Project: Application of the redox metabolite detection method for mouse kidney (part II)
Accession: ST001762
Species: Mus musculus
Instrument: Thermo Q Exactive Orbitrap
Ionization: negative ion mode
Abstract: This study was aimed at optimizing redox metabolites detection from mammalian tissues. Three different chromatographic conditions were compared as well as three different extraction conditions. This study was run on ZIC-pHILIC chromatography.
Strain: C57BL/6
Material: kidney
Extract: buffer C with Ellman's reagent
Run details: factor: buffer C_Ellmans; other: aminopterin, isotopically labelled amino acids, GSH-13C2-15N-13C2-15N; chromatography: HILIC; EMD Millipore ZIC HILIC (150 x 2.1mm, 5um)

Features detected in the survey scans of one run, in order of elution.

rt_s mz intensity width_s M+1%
490 365.037 9.2e4 4 -
490 294.993 9.0e4 4 -
490 279.060 8.2e4 2 -
490 585.024 7.9e4 6 -
490 390.049 7.2e4 7 -
490 372.949 7.0e4 4 -
490 169.087 6.7e4 7 -
490 253.093 6.5e4 9 -
491 391.065 7.1e4 10 -
491 324.099 6.7e5 13 -
491 182.988 4.3e5 16 -
491 134.047 1.4e5 18 -
491 273.959 1.4e5 10 -
491 116.983 1.2e5 13 -
491 323.043 1.1e5 10 -
491 530.999 1.0e5 7 -
491 239.060 1.0e5 6 -
491 114.031 9.0e4 12 -
491 398.928 8.5e4 12 -
493 353.090 8.9e5 14 -
493 355.106 5.6e5 12 15
493 250.980 3.3e5 7 -
493 530.016 1.2e5 14 10
493 125.900 1.1e5 7 -
493 333.063 7.8e4 4 -
493 312.168 7.7e4 4 -
493 348.056 7.7e4 7 -
493 249.991 7.5e4 10 -
493 521.052 7.3e4 4 -
493 363.942 7.3e4 4 -
493 247.047 7.1e4 4 -
493 335.017 6.9e4 18 -
493 351.074 6.7e4 7 -
493 127.897 6.6e4 10 -
494 161.009 7.3e5 40 -
494 166.054 3.8e5 55 -
494 309.916 3.0e5 19 -
494 352.094 2.8e5 12 -
494 239.030 2.5e5 14 -
494 551.997 1.8e5 8 -
494 463.012 1.7e5 14 -
494 371.047 1.7e5 18 -
494 369.085 1.7e5 12 -
494 235.170 1.5e5 46 -
494 506.981 1.2e5 6 -
494 241.028 1.2e5 5 -
494 307.031 9.4e4 10 -
496 144.006 6.8e5 22 -
496 380.089 4.3e5 16 -
496 336.057 3.4e5 15 -
496 437.026 1.6e5 12 7
496 354.109 1.4e5 15 -
496 220.049 1.4e5 9 -
496 274.130 1.1e5 13 -
496 594.063 1.0e5 12 -
496 74.994 9.3e4 21 -
496 185.082 8.5e4 10 -
496 507.056 7.0e4 9 -
497 335.079 3.4e5 13 17
497 168.082 3.0e5 172 -
497 181.063 2.9e5 7 -
497 247.994 1.5e5 13 -
497 317.109 1.5e5 22 -
497 125.900 1.3e5 6 -
497 102.056 1.2e5 15 -
497 354.093 1.2e5 12 -
497 273.109 1.2e5 9 -
497 192.040 1.1e5 16 -
497 222.992 1.0e5 17 -
497 227.072 9.4e4 23 -
497 223.028 8.5e4 9 -
497 361.098 6.7e4 4 -
498 399.096 2.5e5 14 -
499 88.040 8.2e5 22 -
499 163.061 3.2e5 19 -
499 403.061 2.3e5 12 15
499 181.079 2.2e5 16 -
499 171.103 1.5e5 41 -
499 358.040 1.4e5 8 -
499 292.039 1.2e5 18 -
499 334.083 1.0e5 6 -
499 335.026 9.9e4 9 -
499 224.083 8.5e4 9 -
499 155.108 7.8e4 33 -
499 98.490 7.7e4 10 -
499 116.035 7.1e4 30 -
499 398.099 6.9e4 12 -
499 352.052 6.6e4 10 -
500 306.985 7.6e4 4 -
500 183.076 6.5e5 18 -
500 257.982 5.4e5 3 -
500 160.025 4.3e5 18 -
500 218.052 3.6e5 22 -
500 145.021 2.3e5 6 -
500 226.039 1.3e5 34 -
500 155.000 1.1e5 12 -
500 208.010 1.1e5 10 -
500 229.977 9.8e4 21 -
500 404.045 8.1e4 14 -
500 241.145 7.7e4 6 -
